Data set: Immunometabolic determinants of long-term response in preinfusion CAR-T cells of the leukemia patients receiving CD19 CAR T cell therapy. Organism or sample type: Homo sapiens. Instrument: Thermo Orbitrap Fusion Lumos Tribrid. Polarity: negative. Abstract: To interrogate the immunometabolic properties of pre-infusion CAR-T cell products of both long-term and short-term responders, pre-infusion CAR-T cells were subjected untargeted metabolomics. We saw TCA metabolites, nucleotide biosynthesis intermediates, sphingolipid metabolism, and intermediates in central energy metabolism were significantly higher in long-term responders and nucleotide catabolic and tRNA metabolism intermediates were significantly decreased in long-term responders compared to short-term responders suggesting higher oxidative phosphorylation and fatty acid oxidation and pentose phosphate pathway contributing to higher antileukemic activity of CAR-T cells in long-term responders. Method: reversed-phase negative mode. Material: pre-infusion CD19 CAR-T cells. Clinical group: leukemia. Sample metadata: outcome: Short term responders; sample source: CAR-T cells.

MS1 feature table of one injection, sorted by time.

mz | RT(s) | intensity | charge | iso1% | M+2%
157.8633 | 247 | 1.4e5 | - | - | -
111.0201 | 247 | 1.0e5 | - | - | -
376.1188 | 247 | 9.4e4 | 1 | 16 | -
115.9208 | 247 | 9.4e4 | - | - | -
159.8604 | 247 | 9.1e4 | - | - | -
158.9788 | 247 | 6.3e4 | - | - | -
206.9720 | 247 | 5.7e4 | - | - | -
122.8943 | 247 | 4.8e4 | - | - | -
207.8363 | 248 | 3.7e5 | - | - | -
706.1372 | 248 | 3.0e5 | 1 | 26 | 8
125.8734 | 248 | 2.0e5 | - | - | -
759.0484 | 248 | 1.0e5 | 1 | 35 | 11
377.0841 | 248 | 9.5e4 | - | - | -
365.1358 | 248 | 6.5e4 | - | - | -
174.9563 | 249 | 2.9e5 | - | - | -
122.0249 | 249 | 1.1e5 | - | - | -
378.1345 | 250 | 1.7e5 | 1 | 16 | -
146.9662 | 250 | 1.4e5 | - | - | -
115.9209 | 250 | 9.7e4 | - | - | -
227.9735 | 250 | 5.5e4 | - | - | -
309.9980 | 250 | 2.6e5 | - | - | -
121.0446 | 250 | 1.3e5 | - | - | -
410.0504 | 250 | 9.3e4 | - | - | -
103.9203 | 250 | 7.3e4 | - | - | -
143.0353 | 250 | 6.9e4 | - | - | -
356.0037 | 250 | 6.3e4 | - | - | -
147.0666 | 250 | 6.2e4 | - | - | -
131.0352 | 251 | 2.9e5 | 1 | 5 | -
266.0080 | 251 | 2.6e5 | 1 | 14 | -
233.0628 | 251 | 2.4e5 | 1 | 13 | -
352.0091 | 251 | 1.9e5 | 1 | 13 | -
499.0701 | 251 | 1.8e5 | 1 | 23 | 26
295.0334 | 251 | 1.8e5 | - | - | -
506.1620 | 251 | 1.6e5 | 1 | 29 | -
202.0581 | 251 | 1.5e5 | - | - | -
247.9978 | 251 | 1.5e5 | - | - | -
498.0628 | 251 | 1.4e5 | - | - | -
141.9128 | 251 | 1.3e5 | - | - | -
472.0860 | 251 | 1.3e5 | 1 | 43 | 32
201.6849 | 251 | 1.3e5 | - | - | -
435.0787 | 251 | 1.3e5 | - | - | -
384.0696 | 251 | 1.2e5 | - | - | -
319.0138 | 251 | 1.2e5 | - | - | -
420.0465 | 251 | 1.2e5 | - | - | -
714.2394 | 251 | 1.1e5 | - | - | -
300.9770 | 251 | 1.1e5 | - | - | -
127.0403 | 251 | 1.1e5 | - | - | -
618.1397 | 251 | 1.1e5 | 1 | 48 | -
251.9924 | 251 | 1.1e5 | 1 | 16 | -
715.2335 | 251 | 1.1e5 | - | - | -
173.0458 | 251 | 1.1e5 | 1 | 12 | -
548.1570 | 251 | 1.0e5 | - | - | -
664.1454 | 251 | 1.0e5 | 1 | 34 | -
278.1150 | 251 | 9.7e4 | - | - | -
175.0616 | 251 | 9.6e4 | - | - | -
421.0536 | 251 | 9.0e4 | - | - | -
586.1289 | 251 | 8.7e4 | 1 | 33 | 41
265.0001 | 251 | 8.7e4 | - | - | -
429.0872 | 251 | 8.2e4 | - | - | -
567.2040 | 251 | 8.0e4 | - | - | -
202.0453 | 251 | 7.8e4 | - | - | -
428.0798 | 251 | 7.7e4 | - | - | -
595.1560 | 251 | 7.6e4 | - | - | -
202.1056 | 251 | 7.5e4 | - | - | -
279.0557 | 251 | 7.2e4 | - | - | -
255.9792 | 251 | 7.0e4 | - | - | -
189.9921 | 251 | 6.8e4 | - | - | -
544.0681 | 251 | 6.5e4 | 1 | 25 | -
355.1162 | 251 | 6.5e4 | - | - | -
237.0051 | 251 | 6.4e4 | - | - | -
187.0616 | 251 | 6.3e4 | - | - | -
502.0056 | 251 | 5.9e4 | - | - | -
439.0908 | 251 | 5.7e4 | - | - | -
382.1011 | 251 | 5.6e4 | - | - | -
567.0572 | 251 | 5.5e4 | - | - | -
549.1493 | 251 | 5.4e4 | - | - | -
378.9932 | 251 | 5.3e4 | - | - | -
447.1271 | 251 | 5.3e4 | - | - | -
309.0105 | 251 | 5.2e4 | - | - | -
202.1093 | 251 | 5.1e4 | - | - | -
189.0773 | 251 | 5.0e4 | - | - | -
181.0704 | 252 | 2.4e5 | - | - | -
254.0080 | 252 | 1.5e5 | - | - | -
197.0661 | 252 | 1.1e5 | - | - | -
148.0488 | 252 | 9.9e4 | - | - | -
594.1627 | 252 | 8.1e4 | - | - | -
482.0466 | 252 | 7.9e4 | 1 | 18 | -
202.4756 | 252 | 7.2e4 | - | - | -
392.1142 | 252 | 7.2e4 | - | - | -
178.2910 | 252 | 5.2e4 | - | - | -
215.0755 | 252 | 4.9e4 | - | - | -
129.0196 | 253 | 9.0e4 | - | - | -
189.1488 | 257 | 5.9e4 | - | - | -
218.1036 | 257 | 1.0e5 | - | - | -
122.0250 | 257 | 9.7e4 | - | - | -
117.0195 | 259 | 9.3e4 | - | - | -
102.9489 | 261 | 5.5e4 | - | - | -
146.9389 | 262 | 3.0e5 | - | - | -
205.8391 | 262 | 1.3e5 | - | - | -
207.8364 | 262 | 1.3e5 | - | - | -
